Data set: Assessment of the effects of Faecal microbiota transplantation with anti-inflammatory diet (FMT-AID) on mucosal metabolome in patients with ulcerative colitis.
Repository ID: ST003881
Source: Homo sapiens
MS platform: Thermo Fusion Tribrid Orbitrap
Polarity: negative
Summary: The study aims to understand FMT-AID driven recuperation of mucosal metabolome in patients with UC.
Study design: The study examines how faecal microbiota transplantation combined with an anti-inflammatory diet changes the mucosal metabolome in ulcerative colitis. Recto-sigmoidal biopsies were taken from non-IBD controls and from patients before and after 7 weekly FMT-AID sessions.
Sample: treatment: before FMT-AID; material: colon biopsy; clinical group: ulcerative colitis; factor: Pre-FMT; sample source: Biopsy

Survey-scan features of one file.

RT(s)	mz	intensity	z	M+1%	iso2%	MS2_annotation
42	320.0752	4.4e5	-	-	-
42	319.0628	4.3e5	-	-	-
42	146.0434	4.0e5	-	-	-
42	259.0599	3.8e5	-	-	-
42	161.0452	3.1e5	-	-	-
42	131.0825	2.9e5	-	-	-
42	146.0486	2.7e5	-	-	-
42	119.0348	2.5e5	-	-	-
42	113.0243	2.4e5	-	-	-
42	299.1032	2.3e5	-	-	-
42	248.0623	2.2e5	-	-	-
42	143.0349	2.1e5	-	-	-
42	71.0136	1.7e5	-	-	-
42	189.0190	1.7e5	-	-	-
42	79.9572	1.7e5	-	-	-
42	149.0241	1.7e5	-	-	-
42	323.0782	1.6e5	-	-	-
42	215.0408	1.6e5	-	-	-
42	188.0227	1.5e5	-	-	-
44	215.0329	1.1e7	1	6	33
44	140.9938	1.8e6	1	14	34
44	285.0190	1.2e6	-	-	-
44	277.0331	1.2e6	-	-	-	C6H14O10P-
44	174.0883	1.1e6	-	-	-
44	140.9765	1.1e6	-	-	-
44	221.9843	1.0e6	-	-	-
44	241.0293	9.4e5	-	-	-
44	139.9974	9.0e5	-	-	-
44	166.9729	7.1e5	-	-	-
44	237.9888	6.5e5	-	-	-
44	289.1155	5.6e5	-	-	-
44	272.0654	5.2e5	-	-	-
44	384.0372	4.9e5	-	-	-
44	217.0163	4.3e5	-	-	-
44	160.9354	4.1e5	-	-	-
44	204.0549	3.4e5	-	-	-
44	243.0263	3.2e5	-	-	-
44	284.0227	2.5e5	-	-	-
44	280.0358	2.3e5	-	-	-
44	139.9801	2.3e5	-	-	-
44	323.0408	2.2e5	-	-	-
44	96.9597	2.1e5	-	-	-
44	101.0243	2.0e5	-	-	-
44	124.9815	1.9e5	-	-	-
44	387.0924	1.8e5	-	-	-
44	261.0381	1.5e5	-	-	-
46	244.0229	2.0e6	-	-	-	C5H11NO8P-
46	195.0510	1.4e6	1	6	-
46	230.0072	7.0e5	-	-	-
46	165.0404	6.6e5	-	-	-	C5H9O6-
46	387.1145	5.8e5	-	-	-
46	245.0435	5.4e5	-	-	-
46	193.0354	3.7e5	-	-	-
46	233.0780	2.4e5	-	-	-
46	397.0796	2.4e5	-	-	-
46	445.0533	1.9e5	-	-	-
46	247.0573	1.8e5	-	-	-
46	341.1091	1.8e5	-	-	-
46	111.0086	1.8e5	-	-	-
46	364.9853	1.7e5	-	-	-
46	85.0293	1.3e5	-	-	-
47	377.0857	3.9e6	1	14	30
47	439.0860	2.5e6	1	12	-	C12H24O15P-
47	147.0298	2.4e6	1	5	-	C5H7O5-
47	256.0595	1.9e6	1	8	32	C8H15ClNO6-
47	129.0192	1.6e6	1	5	-	C5H5O4-
47	135.0297	1.1e6	-	-	-
47	185.0222	5.8e5	-	-	-
47	537.0630	5.1e5	1	12	-
47	203.0674	4.2e5	-	-	-
47	318.0597	3.9e5	-	-	-
47	267.0723	3.6e5	1	12	-
47	260.0889	2.3e5	-	-	-
47	187.0193	2.0e5	-	-	-
47	301.0444	1.8e5	-	-	-
47	423.0922	1.6e5	-	-	-
47	551.1469	1.6e5	-	-	-
47	253.0502	1.4e5	-	-	-
47	96.9867	1.4e5	-	-	-
47	533.1363	1.3e5	-	-	-
49	197.8080	1.1e7	1	2	47
49	195.8111	9.0e6	-	-	-
49	96.9695	9.0e6	-	-	-	H2O4P-
49	80.9746	2.7e6	-	-	-
49	132.9462	2.0e6	-	-	-
49	201.8020	1.1e6	-	-	-
49	308.0989	9.5e5	1	13	-	C11H18NO9-
49	199.0377	7.8e5	-	-	-
49	160.8420	7.1e5	-	-	-
49	162.8390	7.0e5	-	-	-
49	193.8157	5.5e5	-	-	-
49	333.0594	3.7e5	1	15	-	C9H18O11P-
49	368.0593	3.2e5	-	-	-
49	164.8361	2.3e5	-	-	-
49	163.0247	2.2e5	-	-	-
49	196.8114	1.9e5	-	-	-
49	201.0349	1.6e5	-	-	-
49	521.9700	1.4e5	-	-	-
51	171.0429	4.4e6	1	5	34
51	191.0198	3.4e6	1	6	1	C6H7O7-
